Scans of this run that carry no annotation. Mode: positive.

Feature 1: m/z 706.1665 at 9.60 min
99.0859 ... 37;
115.0802 ... 36;
117.0957 ... 73;
133.0901 ... 58;
157.1269 ... 46;
175.1379 ... 62;
233.1775 ... 35;
389.2535 ... 36;
447.2932 ... 37;
505.3348 ... 36;
702.4618 ... 50;
702.7967 ... 90;
703.1306 ... 100;
703.4689 ... 56

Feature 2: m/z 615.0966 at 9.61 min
99.0861 ... 38;
117.0959 ... 97;
157.1266 ... 44;
175.1371 ... 71;
388.2477 ... 37;
389.2529 ... 83;
405.2479 ... 41;
417.2695 ... 38;
446.2870 ... 45;
447.2935 ... 100;
463.2896 ... 39;
475.3070 ... 36;
505.3337 ... 81;
563.3767 ... 65

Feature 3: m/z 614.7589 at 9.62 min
117.0956 ... 66;
133.0904 ... 37;
175.1375 ... 55;
389.2535 ... 93;
405.2476 ... 41;
417.2667 ... 34;
446.2891 ... 37;
447.2934 ... 100;
463.2885 ... 32;
475.3067 ... 35;
504.3322 ... 32;
505.3363 ... 76;
563.3784 ... 74;
579.3715 ... 40

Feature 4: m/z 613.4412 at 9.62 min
99.0855 ... 33;
117.0956 ... 76;
157.1264 ... 40;
175.1364 ... 64;
313.2019 ... 33;
347.2061 ... 33;
389.2544 ... 82;
405.2483 ... 44;
446.2873 ... 35;
447.2934 ... 100;
463.2892 ... 40;
505.3347 ... 79;
563.3768 ... 78;
579.3738 ... 37

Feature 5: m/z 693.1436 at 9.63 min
87.0501 ... 39;
99.0852 ... 45;
115.0794 ... 39;
117.0958 ... 100;
133.0907 ... 60;
157.1268 ... 40;
175.1369 ... 64;
410.2601 ... 39;
447.2908 ... 60;
477.3065 ... 42;
505.3307 ... 58;
563.3761 ... 46;
621.4192 ... 38;
679.4638 ... 41

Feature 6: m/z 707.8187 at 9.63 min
99.0854 ... 49;
117.0956 ... 100;
133.0907 ... 46;
157.1268 ... 48;
175.1373 ... 69;
389.2543 ... 77;
393.2119 ... 55;
411.2487 ... 44;
440.2703 ... 46;
447.2924 ... 94;
505.3341 ... 91;
563.3776 ... 81;
621.4172 ... 81;
679.4608 ... 65

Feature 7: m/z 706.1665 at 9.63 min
117.0957 ... 64;
133.0912 ... 38;
157.1273 ... 37;
175.1370 ... 58;
389.2513 ... 45;
447.2932 ... 64;
505.3330 ... 78;
563.3752 ... 51;
621.4166 ... 46;
679.4597 ... 44;
702.4612 ... 74;
702.7965 ... 100;
703.1310 ... 76;
703.4677 ... 38

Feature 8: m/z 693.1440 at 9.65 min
99.0853 ... 60;
115.0800 ... 47;
117.0956 ... 100;
133.0906 ... 58;
157.1264 ... 50;
175.1366 ... 72;
389.2499 ... 57;
433.2767 ... 42;
447.2915 ... 91;
505.3317 ... 85;
563.3725 ... 84;
621.4160 ... 55;
639.3989 ... 41;
679.4599 ... 50

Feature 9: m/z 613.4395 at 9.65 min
117.0958 ... 60;
175.1370 ... 42;
331.2115 ... 34;
388.2450 ... 36;
389.2536 ... 78;
405.2474 ... 38;
417.2668 ... 32;
446.2899 ... 39;
447.2943 ... 100;
463.2883 ... 43;
475.3082 ... 37;
505.3364 ... 75;
563.3777 ... 57;
579.3710 ... 38

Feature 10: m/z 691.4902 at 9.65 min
117.0954 ... 82;
133.0897 ... 49;
157.1267 ... 42;
175.1366 ... 59;
389.2498 ... 61;
447.2906 ... 85;
505.3309 ... 70;
563.3745 ... 71;
621.4156 ... 49;
679.4572 ... 47;
687.7863 ... 51;
688.1232 ... 100;
688.4564 ... 100;
688.7897 ... 42

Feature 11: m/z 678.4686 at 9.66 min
99.0857 ... 52;
117.0958 ... 90;
133.0900 ... 69;
157.1266 ... 54;
175.1375 ... 73;
389.2516 ... 51;
419.2631 ... 40;
447.2921 ... 51;
505.3339 ... 45;
621.4179 ... 41;
675.4443 ... 100;
675.6913 ... 43;
675.9457 ... 89;
676.4451 ... 40

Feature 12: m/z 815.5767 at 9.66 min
117.0958 ... 64;
157.1077 ... 46;
157.1266 ... 40;
175.1367 ... 59;
186.1279 ... 50;
233.1778 ... 39;
389.2532 ... 77;
447.2950 ... 100;
505.3360 ... 96;
563.3770 ... 90;
621.4193 ... 94;
679.4617 ... 78;
737.5024 ... 69;
795.5447 ... 48

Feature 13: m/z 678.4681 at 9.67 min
87.0499 ... 41;
99.0850 ... 44;
115.0803 ... 46;
117.0958 ... 100;
133.0899 ... 53;
175.1372 ... 63;
389.2534 ... 74;
433.2787 ... 40;
447.2946 ... 82;
505.3378 ... 57;
563.3793 ... 53;
621.4194 ... 50;
675.4475 ... 58;
675.9474 ... 50

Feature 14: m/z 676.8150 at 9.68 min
99.0856 ... 44;
115.0799 ... 45;
117.0959 ... 94;
133.0904 ... 62;
157.1266 ... 50;
175.1372 ... 72;
389.2533 ... 51;
447.2960 ... 74;
505.3384 ... 67;
563.3767 ... 56;
621.4156 ... 54;
673.4470 ... 100;
673.7801 ... 90;
674.4525 ... 47

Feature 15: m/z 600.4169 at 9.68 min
117.0961 ... 66;
175.1372 ... 50;
313.2024 ... 40;
371.2455 ... 37;
389.2540 ... 95;
419.2650 ... 44;
424.2756 ... 51;
447.2944 ... 100;
453.2961 ... 45;
477.3051 ... 40;
505.3355 ... 81;
535.3486 ... 38;
563.3784 ... 56;
593.3884 ... 58

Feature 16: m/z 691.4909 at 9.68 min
117.0958 ... 58;
175.1370 ... 45;
349.1850 ... 36;
389.2521 ... 55;
418.2572 ... 31;
447.2894 ... 78;
505.3326 ... 74;
563.3726 ... 66;
621.4175 ... 55;
679.4598 ... 50;
687.7864 ... 58;
688.1211 ... 100;
688.4570 ... 75;
688.7896 ... 33

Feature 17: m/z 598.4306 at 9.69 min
117.0962 ... 74;
175.1369 ... 44;
389.2535 ... 87;
395.2531 ... 39;
419.2631 ... 54;
424.2755 ... 40;
447.2958 ... 100;
453.2970 ... 43;
477.3089 ... 43;
505.3365 ... 74;
535.3465 ... 37;
563.3782 ... 73;
593.3898 ... 51;
595.3960 ... 52

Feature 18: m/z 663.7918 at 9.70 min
99.0856 ... 37;
117.0954 ... 86;
133.0907 ... 38;
157.1261 ... 37;
175.1369 ... 62;
389.2523 ... 65;
432.2715 ... 35;
435.2580 ... 36;
447.2953 ... 100;
461.2938 ... 42;
490.3138 ... 36;
505.3367 ... 65;
563.3766 ... 56;
621.4200 ... 54

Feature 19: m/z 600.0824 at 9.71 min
117.0957 ... 57;
175.1368 ... 53;
313.2015 ... 45;
331.2112 ... 33;
389.2528 ... 83;
419.2642 ... 54;
424.2767 ... 48;
447.2952 ... 100;
477.3031 ... 54;
482.3170 ... 40;
505.3353 ... 71;
535.3475 ... 41;
563.3755 ... 68;
593.3878 ... 52

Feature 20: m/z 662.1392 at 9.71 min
117.0953 ... 100;
133.0903 ... 54;
157.1261 ... 50;
175.1366 ... 93;
233.1785 ... 46;
389.2513 ... 79;
433.2784 ... 43;
447.2941 ... 96;
461.2935 ... 51;
505.3362 ... 82;
563.3783 ... 68;
621.4187 ... 66;
658.7709 ... 82;
659.1076 ... 70

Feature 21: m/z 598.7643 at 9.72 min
117.0956 ... 72;
175.1365 ... 52;
313.2019 ... 41;
361.2227 ... 42;
389.2533 ... 82;
395.2541 ... 36;
419.2640 ... 57;
424.2722 ... 43;
447.2944 ... 100;
477.3051 ... 50;
505.3346 ... 67;
563.3793 ... 73;
593.3907 ... 52;
595.3936 ... 39

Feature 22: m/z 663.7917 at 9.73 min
117.0957 ... 79;
133.0902 ... 40;
175.1375 ... 52;
389.2528 ... 67;
403.2518 ... 43;
432.2731 ... 49;
435.2587 ... 39;
447.2941 ... 100;
461.2929 ... 55;
490.3133 ... 46;
505.3356 ... 75;
563.3780 ... 66;
609.3846 ... 44;
621.4174 ... 67

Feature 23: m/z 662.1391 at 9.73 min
99.0855 ... 40;
117.0956 ... 93;
133.0906 ... 41;
175.1365 ... 69;
377.2174 ... 40;
389.2528 ... 78;
403.2511 ... 41;
447.2944 ... 100;
505.3356 ... 76;
563.3774 ... 73;
609.3818 ... 48;
621.4183 ... 65;
658.7706 ... 89;
659.1065 ... 74

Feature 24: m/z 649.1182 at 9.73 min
99.0855 ... 50;
115.0797 ... 41;
117.0954 ... 100;
157.1272 ... 47;
175.1364 ... 66;
233.1782 ... 42;
389.2526 ... 74;
391.2331 ... 42;
439.2824 ... 42;
447.2939 ... 83;
468.3012 ... 42;
505.3351 ... 82;
563.3796 ... 54;
621.4191 ... 62

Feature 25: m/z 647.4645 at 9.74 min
99.0853 ... 38;
117.0958 ... 100;
157.1259 ... 46;
175.1372 ... 70;
389.2520 ... 58;
391.2325 ... 41;
410.2602 ... 35;
433.2769 ... 34;
447.2939 ... 94;
505.3350 ... 60;
563.3804 ... 59;
621.4175 ... 60;
644.0957 ... 62;
644.4298 ... 70

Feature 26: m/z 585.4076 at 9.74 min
117.0961 ... 57;
175.1365 ... 41;
331.2121 ... 31;
375.2383 ... 31;
389.2544 ... 72;
402.2599 ... 32;
431.2805 ... 30;
433.2780 ... 65;
447.2935 ... 100;
489.3219 ... 35;
491.3181 ... 37;
505.3362 ... 63;
549.3583 ... 48;
563.3755 ... 54

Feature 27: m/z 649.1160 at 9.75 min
117.0956 ... 77;
157.1275 ... 35;
175.1373 ... 50;
313.2006 ... 34;
389.2526 ... 70;
410.2599 ... 36;
439.2810 ... 45;
447.2945 ... 100;
468.3011 ... 45;
497.3202 ... 39;
505.3347 ... 82;
563.3781 ... 60;
621.4210 ... 65;
623.3986 ... 39

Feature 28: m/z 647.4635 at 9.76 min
117.0956 ... 89;
157.1265 ... 41;
175.1370 ... 66;
389.2548 ... 71;
439.2793 ... 50;
447.2939 ... 100;
449.2749 ... 45;
468.3005 ... 43;
505.3350 ... 80;
563.3764 ... 72;
621.4171 ... 59;
623.3983 ... 45;
644.0956 ... 58;
644.4305 ... 51

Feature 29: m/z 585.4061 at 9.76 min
117.0957 ... 45;
175.1377 ... 40;
331.2096 ... 32;
373.2412 ... 43;
375.2370 ... 48;
389.2533 ... 100;
433.2789 ... 65;
447.2950 ... 91;
448.3005 ... 26;
489.3186 ... 39;
491.3227 ... 40;
505.3367 ... 61;
549.3623 ... 51;
563.3798 ... 53

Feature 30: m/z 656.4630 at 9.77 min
115.0798 ... 47;
117.0953 ... 95;
175.1369 ... 75;
233.1782 ... 45;
377.2174 ... 43;
389.2524 ... 66;
447.2951 ... 100;
505.3356 ... 64;
563.3779 ... 57;
621.4202 ... 51;
634.0942 ... 58;
634.4277 ... 61;
634.7604 ... 42;
653.4268 ... 39

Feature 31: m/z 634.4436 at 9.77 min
117.0953 ... 84;
157.1262 ... 48;
175.1358 ... 67;
233.1786 ... 44;
389.2523 ... 73;
446.2859 ... 46;
447.2948 ... 95;
505.3356 ... 79;
563.3754 ... 62;
621.4193 ... 58;
631.4107 ... 91;
631.6633 ... 100;
631.9168 ... 81;
632.1647 ... 44

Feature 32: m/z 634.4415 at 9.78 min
117.0957 ... 90;
175.1375 ... 56;
389.2531 ... 78;
417.2678 ... 44;
446.2885 ... 42;
447.2932 ... 100;
463.2909 ... 38;
505.3362 ... 78;
563.3771 ... 66;
579.3701 ... 39;
621.4208 ... 69;
631.4106 ... 60;
631.6631 ... 71;
631.9129 ... 47

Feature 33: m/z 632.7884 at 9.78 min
117.0963 ... 85;
157.1263 ... 43;
175.1368 ... 69;
389.2542 ... 81;
405.2480 ... 45;
417.2682 ... 52;
446.2879 ... 49;
447.2946 ... 100;
463.2907 ... 44;
505.3362 ... 79;
563.3771 ... 77;
579.3729 ... 44;
621.4178 ... 64;
629.7543 ... 46

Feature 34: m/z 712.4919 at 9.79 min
87.0504 ... 44;
99.0855 ... 70;
115.0799 ... 47;
117.0958 ... 100;
133.0899 ... 80;
157.1275 ... 61;
175.1381 ... 63;
419.2636 ... 49;
432.2757 ... 41;
439.2779 ... 45;
461.2967 ... 51;
651.4310 ... 42;
695.4565 ... 42;
709.4723 ... 61

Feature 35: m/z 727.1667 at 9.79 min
87.0486 ... 39;
99.0848 ... 53;
115.0804 ... 49;
117.0960 ... 100;
133.0904 ... 64;
157.1258 ... 54;
175.1366 ... 73;
389.2447 ... 45;
447.2931 ... 72;
498.3110 ... 40;
505.3340 ... 71;
563.3746 ... 60;
621.4163 ... 66;
679.4609 ... 48

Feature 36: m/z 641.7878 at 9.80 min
117.0958 ... 83;
157.1261 ... 45;
175.1365 ... 73;
233.1776 ... 44;
389.2538 ... 76;
391.2334 ... 46;
439.2777 ... 36;
447.2938 ... 100;
449.2743 ... 44;
468.3002 ... 35;
505.3342 ... 65;
563.3772 ... 53;
621.4183 ... 51;
623.3972 ... 34

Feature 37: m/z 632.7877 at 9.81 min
117.0961 ... 77;
175.1370 ... 48;
389.2532 ... 80;
405.2487 ... 45;
417.2670 ... 41;
446.2872 ... 44;
447.2946 ... 100;
463.2907 ... 42;
504.3286 ... 38;
505.3365 ... 90;
521.3312 ... 41;
563.3768 ... 72;
579.3714 ... 37;
621.4185 ... 66

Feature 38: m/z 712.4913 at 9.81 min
99.0862 ... 68;
115.0797 ... 42;
117.0956 ... 100;
133.0905 ... 58;
157.1265 ... 49;
175.1365 ... 59;
177.1167 ... 38;
389.2455 ... 49;
447.2885 ... 63;
505.3309 ... 77;
563.3683 ... 49;
621.4164 ... 46;
679.4565 ... 45;
709.4711 ... 41

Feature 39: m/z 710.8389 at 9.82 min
117.0953 ... 74;
133.0910 ... 46;
157.1269 ... 36;
175.1368 ... 54;
233.1775 ... 31;
389.2522 ... 34;
447.2910 ... 48;
505.3321 ... 52;
563.3744 ... 48;
621.4141 ... 37;
679.4609 ... 34;
707.1320 ... 53;
707.4704 ... 100;
707.8068 ... 75

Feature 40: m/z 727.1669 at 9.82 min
117.0963 ... 100;
175.1371 ... 68;
233.1776 ... 59;
389.2507 ... 85;
393.2123 ... 68;
447.2921 ... 98;
469.2917 ... 67;
498.3114 ... 57;
505.3336 ... 86;
527.3337 ... 60;
563.3760 ... 82;
621.4190 ... 87;
679.4595 ... 89;
683.4186 ... 62

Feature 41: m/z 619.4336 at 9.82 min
87.0494 ... 37;
117.0955 ... 80;
175.1370 ... 61;
389.2529 ... 80;
419.2639 ... 53;
424.2729 ... 44;
447.2946 ... 100;
453.2952 ... 42;
477.3058 ... 45;
482.3176 ... 41;
505.3353 ... 80;
535.3464 ... 45;
563.3776 ... 67;
593.3908 ... 46

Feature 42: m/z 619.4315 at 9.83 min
99.0859 ... 33;
117.0954 ... 68;
175.1372 ... 45;
361.2228 ... 34;
389.2537 ... 71;
419.2618 ... 48;
424.2734 ... 50;
447.2935 ... 100;
453.2972 ... 41;
477.3056 ... 48;
505.3353 ... 83;
535.3468 ... 36;
563.3774 ... 61;
593.3875 ... 50

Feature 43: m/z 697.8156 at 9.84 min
99.0854 ... 65;
115.0795 ... 56;
117.0956 ... 100;
133.0903 ... 67;
157.1258 ... 56;
175.1363 ... 82;
177.1166 ... 60;
389.2541 ... 70;
419.2626 ... 50;
447.2919 ... 65;
505.3362 ... 55;
563.3752 ... 60;
621.4211 ... 52;
679.4606 ... 50

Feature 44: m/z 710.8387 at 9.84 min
117.0953 ... 81;
157.1266 ... 42;
175.1370 ... 54;
389.2502 ... 61;
447.2915 ... 78;
476.2992 ... 40;
505.3289 ... 76;
563.3727 ... 64;
621.4148 ... 58;
679.4594 ... 55;
697.4341 ... 43;
707.1321 ... 58;
707.4672 ... 100;
707.8030 ... 76

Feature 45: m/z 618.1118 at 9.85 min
117.0954 ... 69;
175.1373 ... 56;
389.2542 ... 95;
395.2546 ... 38;
419.2625 ... 58;
424.2751 ... 48;
447.2945 ... 100;
453.2946 ... 53;
477.3037 ... 54;
482.3144 ... 37;
505.3364 ... 77;
535.3465 ... 48;
563.3777 ... 61;
593.3883 ... 55

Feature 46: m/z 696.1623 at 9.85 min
99.0852 ... 47;
115.0803 ... 54;
117.0959 ... 96;
157.1263 ... 53;
175.1367 ... 76;
447.2944 ... 62;
505.3361 ... 55;
563.3781 ... 58;
621.4203 ... 51;
679.4617 ... 53;
692.4578 ... 56;
692.7933 ... 100;
693.1295 ... 89;
693.4640 ... 49

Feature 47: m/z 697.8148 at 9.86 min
99.0845 ... 48;
117.0958 ... 100;
133.0902 ... 55;
157.1261 ... 53;
175.1366 ... 54;
389.2541 ... 73;
447.2942 ... 90;
483.3081 ... 54;
505.3364 ... 87;
512.3287 ... 54;
563.3766 ... 70;
621.4192 ... 71;
653.4091 ... 49;
679.4614 ... 79

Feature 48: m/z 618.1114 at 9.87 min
117.0961 ... 58;
175.1359 ... 36;
361.2226 ... 34;
389.2532 ... 73;
419.2631 ... 57;
424.2749 ... 40;
447.2946 ... 100;
453.2970 ... 35;
477.3048 ... 41;
482.3168 ... 34;
505.3368 ... 72;
535.3470 ... 35;
563.3776 ... 75;
593.3873 ... 41

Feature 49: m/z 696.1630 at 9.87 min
117.0958 ... 100;
175.1369 ... 65;
363.2020 ... 41;
389.2534 ... 61;
447.2944 ... 78;
505.3364 ... 76;
563.3765 ... 63;
621.4186 ... 57;
653.4086 ... 41;
679.4578 ... 62;
692.4585 ... 72;
692.7936 ... 98;
693.1281 ... 94;
693.4612 ... 45

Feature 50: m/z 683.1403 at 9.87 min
99.0851 ... 40;
115.0804 ... 41;
117.0957 ... 100;
133.0905 ... 47;
157.1258 ... 41;
175.1373 ... 61;
389.2533 ... 47;
447.2950 ... 68;
461.2919 ... 38;
505.3339 ... 60;
563.3790 ... 48;
621.4193 ... 44;
667.4301 ... 39;
679.4579 ... 48

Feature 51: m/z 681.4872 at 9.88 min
115.0800 ... 44;
117.0956 ... 93;
157.1268 ... 49;
175.1373 ... 81;
389.2535 ... 52;
447.2933 ... 67;
505.3360 ... 56;
563.3765 ... 45;
621.4194 ... 54;
678.1208 ... 78;
678.4532 ... 100;
678.7908 ... 46;
679.1956 ... 41;
679.4523 ... 70

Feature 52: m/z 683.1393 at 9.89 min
99.0859 ... 52;
117.0954 ... 82;
133.0905 ... 50;
157.1259 ... 55;
175.1371 ... 69;
389.2538 ... 66;
432.2745 ... 57;
447.2943 ... 100;
461.2927 ... 54;
490.3157 ... 46;
505.3357 ... 74;
563.3772 ... 69;
621.4209 ... 69;
679.4593 ... 63

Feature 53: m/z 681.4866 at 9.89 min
99.0854 ... 46;
117.0958 ... 100;
157.1266 ... 49;
175.1373 ... 77;
389.2534 ... 63;
432.2727 ... 44;
447.2955 ... 85;
461.2938 ... 54;
505.3342 ... 66;
563.3778 ... 62;
621.4212 ... 67;
678.1194 ... 91;
678.4528 ... 93;
679.4575 ... 83

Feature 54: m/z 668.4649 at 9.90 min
99.0857 ... 49;
117.0957 ... 100;
133.0904 ... 45;
175.1376 ... 73;
233.1782 ... 45;
389.2532 ... 63;
395.2563 ... 50;
419.2639 ... 63;
424.2747 ... 46;
433.2785 ... 44;
447.2952 ... 77;
453.2958 ... 47;
505.3343 ... 53;
651.4333 ... 46

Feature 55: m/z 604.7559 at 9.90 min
117.0960 ... 80;
175.1377 ... 57;
313.2025 ... 40;
331.2125 ... 40;
375.2384 ... 51;
389.2539 ... 88;
402.2616 ... 39;
431.2831 ... 42;
433.2800 ... 64;
447.2948 ... 100;
460.3029 ... 48;
505.3356 ... 72;
549.3603 ... 52;
563.3757 ... 55

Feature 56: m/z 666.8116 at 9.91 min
115.0796 ... 37;
117.0956 ... 88;
175.1376 ... 55;
233.1782 ... 43;
389.2537 ... 54;
419.2647 ... 38;
447.2961 ... 58;
477.3056 ... 41;
505.3355 ... 54;
563.3779 ... 45;
621.4195 ... 44;
663.4467 ... 100;
663.7815 ... 98;
664.1153 ... 50

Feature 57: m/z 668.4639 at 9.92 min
87.0496 ... 40;
99.0856 ... 51;
117.0959 ... 100;
157.1263 ... 43;
175.1374 ... 77;
389.2521 ... 70;
391.2344 ... 39;
410.2602 ... 44;
439.2834 ... 47;
447.2953 ... 79;
468.3024 ... 39;
505.3351 ... 70;
563.3770 ... 62;
621.4186 ... 62

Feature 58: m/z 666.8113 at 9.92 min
99.0860 ... 48;
117.0957 ... 94;
157.1270 ... 54;
175.1374 ... 83;
389.2537 ... 73;
391.2310 ... 46;
447.2950 ... 90;
468.3026 ... 44;
505.3364 ... 79;
563.3774 ... 65;
621.4189 ... 56;
663.4453 ... 100;
663.7803 ... 94;
664.1164 ... 45

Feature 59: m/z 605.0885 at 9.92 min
117.0958 ... 58;
175.1374 ... 54;
375.2379 ... 44;
389.2535 ... 81;
402.2619 ... 41;
409.2701 ... 39;
431.2845 ... 44;
433.2775 ... 66;
447.2948 ... 100;
460.3041 ... 49;
491.3228 ... 53;
505.3362 ... 80;
549.3607 ... 46;
563.3775 ... 75

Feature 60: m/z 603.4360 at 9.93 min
117.0955 ... 64;
175.1372 ... 61;
375.2387 ... 69;
380.2499 ... 44;
389.2527 ... 99;
402.2620 ... 57;
431.7857 ... 40;
433.2784 ... 84;
447.2949 ... 100;
460.3054 ... 44;
491.3193 ... 58;
505.3360 ... 97;
549.3636 ... 67;
563.3774 ... 87

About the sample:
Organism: Mus musculus
Acquired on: impact
Time: day 28 post-infection
Method: LC-MS C18 positive ESI, maXis Impact
Material: feces
Treatment: Trypanosoma cruzi infection (CL+Luc)
Latitude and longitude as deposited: 32.84 N, 117.26 W
Health: Chagas disease (infected)
Extract: 50% methanol
Infection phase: post
